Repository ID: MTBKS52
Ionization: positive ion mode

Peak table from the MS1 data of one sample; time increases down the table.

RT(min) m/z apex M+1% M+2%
0.11 130.970 2.9e1 - -
0.11 155.005 2.7e1 - -
0.14 185.989 1.3e1 - -
0.22 143.967 2.3e1 - -
0.23 158.964 3.7e1 - -
0.24 130.968 1.9e1 - -
0.24 182.986 1.3e1 - -
0.25 117.940 1.5e1 - -
0.25 139.963 1.1e1 - -
0.28 145.941 1.5e1 - -
0.29 114.968 1.0e1 - -
0.33 128.953 2.1e1 - -
0.35 102.099 1.3e1 - -
0.36 155.007 2.7e1 - -
0.37 155.012 2.2e1 - -
0.39 186.967 1.6e1 - -
0.40 139.966 1.6e1 - -
0.41 114.974 9.1e0 - -
0.43 102.095 2.0e1 - -
0.44 143.965 1.9e1 - -
0.44 185.987 1.5e1 - -
0.45 113.970 4.8e1 - -
0.46 145.937 1.7e1 - -
0.47 117.942 1.3e1 - -
0.47 201.012 9.1e0 - -
0.48 113.967 4.3e1 - -
0.48 158.967 4.2e1 - -
0.54 155.011 1.9e1 - -
0.61 155.008 2.5e1 - -
0.63 158.969 4.2e1 - -
0.63 128.955 2.1e1 - -
0.63 130.970 1.9e1 - -
0.63 117.940 1.3e1 - -
0.63 118.946 1.1e1 - -
0.65 113.968 3.2e1 - -
0.65 155.004 2.2e1 - -
0.69 105.007 2.9e1 - -
0.70 1000.297 1.6e1 - -
0.71 556.870 5.8e1 - -
0.71 584.899 5.1e1 - -
0.71 899.807 4.2e1 - -
0.71 172.071 2.9e1 - -
0.71 682.840 2.9e1 - -
0.71 110.314 2.8e1 - -
0.71 367.886 2.8e1 - -
0.71 153.039 2.6e1 - -
0.71 730.829 2.3e1 - -
0.71 676.822 2.2e1 - -
0.71 637.823 1.9e1 - -
0.72 450.912 5.7e1 - -
0.72 481.863 5.7e1 - -
0.72 452.908 5.6e1 - -
0.72 123.046 5.4e1 - -
0.72 442.891 5.0e1 - -
0.72 757.843 4.9e1 - -
0.72 727.872 3.8e1 - -
0.72 446.832 3.5e1 - -
0.72 152.043 3.5e1 - -
0.72 171.075 3.1e1 - -
0.72 116.989 2.9e1 - -
0.72 569.851 2.5e1 - -
0.72 984.804 2.3e1 - -
0.72 897.817 1.6e1 - -
0.73 127.030 5.5e1 - -
0.73 704.798 3.7e1 - -
0.73 263.942 3.4e1 - -
0.73 115.994 2.7e1 - -
0.79 1212.363 5.7e1 - -
0.83 173.021 3.7e1 - -
0.85 359.922 2.2e1 - -
0.85 120.070 5.4e1 - -
0.85 388.911 3.7e1 - -
0.86 310.832 5.4e1 - -
0.86 660.794 2.0e1 - -
0.87 285.023 2.6e1 - -
0.88 203.057 5.7e1 - -
0.89 513.124 4.6e1 - -
0.92 112.054 5.2e1 - -
0.92 109.032 4.0e1 - -
0.93 885.256 5.7e1 - -
0.93 441.111 4.6e1 - -
0.93 631.164 3.3e1 - -
0.94 152.063 5.5e1 - -
0.94 337.092 4.8e1 - -
0.94 134.049 4.6e1 - -
0.95 381.557 5.8e1 - -
0.95 185.014 3.2e1 - -
0.95 106.053 1.7e1 - -
0.96 1201.251 6.1e1 - -
0.96 265.021 5.9e1 - -
0.96 314.088 2.8e1 - -
0.96 553.066 4.2e1 - -
0.96 805.192 3.1e1 - -
0.96 518.021 2.5e1 - -
0.97 169.022 3.3e1 - -
0.98 244.999 5.5e1 - -
0.99 661.030 2.5e1 - -
0.99 897.076 2.5e1 - -
1.00 565.066 3.6e1 - -
1.00 499.115 3.6e1 - -
1.01 175.122 2.3e1 - -
1.01 157.016 1.9e1 - -
1.01 491.194 1.2e1 - -
1.01 105.116 1.4e1 - -
1.02 554.957 2.3e1 - -
1.04 723.206 5.3e1 - -
1.04 489.195 4.1e1 - -
1.04 433.028 3.0e1 - -
1.05 261.051 3.0e1 - -
1.05 837.151 1.8e1 - -
1.05 500.114 1.2e1 - -
1.06 127.040 3.2e1 - -
1.06 836.120 1.9e1 - -
1.07 475.189 2.3e1 - -
1.07 874.100 2.0e1 - -
1.07 325.126 1.7e1 - -
1.07 530.058 9.1e0 - -
1.09 127.044 2.6e1 - -
1.10 509.050 1.2e1 - -
1.10 448.172 9.1e0 - -
1.12 433.026 2.0e1 - -
1.12 129.019 1.3e1 - -
1.12 837.103 9.1e0 - -
1.12 205.957 1.4e1 - -
1.13 277.975 3.6e1 - -
1.13 264.026 3.5e1 - -
1.13 115.042 1.9e1 - -
1.14 157.016 2.8e1 - -
1.14 169.018 9.9e0 - -
1.15 105.113 1.5e1 - -
1.15 143.037 1.4e1 - -
1.17 165.056 3.1e1 - -
1.18 247.047 4.1e1 - -
1.18 306.015 1.4e1 - -
1.18 133.060 3.0e1 - -
1.19 148.067 5.6e1 - -
1.19 147.080 4.1e1 - -
1.19 127.044 3.0e1 - -
1.19 102.093 1.4e1 - -
1.20 276.002 2.3e1 - -
1.20 133.038 2.0e1 - -
1.20 143.033 1.1e1 - -
1.20 175.122 1.0e1 - -
1.21 363.009 3.3e1 - -
1.21 165.061 2.6e1 - -
1.21 588.074 1.3e1 - -
1.21 128.041 1.2e1 - -
1.21 163.062 9.1e0 - -
1.22 325.121 1.4e1 - -
1.22 392.979 9.1e0 - -
1.23 123.050 3.5e1 - -
1.23 150.062 2.1e1 - -
1.23 113.966 1.6e1 - -
1.23 545.123 1.5e1 - -
1.23 384.084 1.3e1 - -
1.26 143.040 1.0e1 - -
1.26 169.018 9.1e0 - -
1.28 111.011 1.6e1 - -
1.28 278.104 1.1e1 - -
1.29 275.997 2.7e1 - -
1.29 145.057 1.6e1 - -
1.30 127.038 2.2e1 - -
1.30 428.028 9.1e0 - -
1.32 115.043 2.2e1 - -
1.33 386.033 3.9e1 - -
1.33 101.029 1.4e1 - -
1.33 134.045 1.4e1 - -
1.34 175.116 1.6e1 - -
1.34 744.114 1.5e1 - -
1.34 124.044 4.4e1 - -
1.35 185.012 5.8e1 - -
1.35 148.063 4.0e1 - -
1.35 157.019 3.4e1 - -
1.35 349.971 1.3e1 - -
1.36 129.024 4.2e1 - -
1.36 247.046 2.0e1 - -
1.38 437.985 1.0e1 - -
1.40 113.971 1.8e1 - -
1.41 261.053 1.7e1 - -
1.41 453.973 1.1e1 - -
1.41 305.155 1.1e1 - -
1.42 104.055 4.1e1 - -
1.42 141.963 3.7e1 - -
1.42 129.020 3.5e1 - -
1.42 570.059 1.0e1 - -
1.43 185.009 2.7e1 - -
1.43 396.035 2.4e1 - -
1.45 382.082 3.1e1 - -
1.46 158.962 1.3e1 - -
1.46 102.059 1.1e1 - -
1.47 364.071 1.2e1 - -
1.49 143.040 5.9e1 - -
1.49 141.021 3.8e1 - -
1.49 102.095 1.4e1 - -
1.50 449.979 5.4e1 - -
1.50 141.024 5.3e1 - -
1.50 125.028 4.8e1 - -
1.50 227.025 4.7e1 - -
1.50 462.999 3.6e1 - -
1.50 244.998 3.0e1 - -
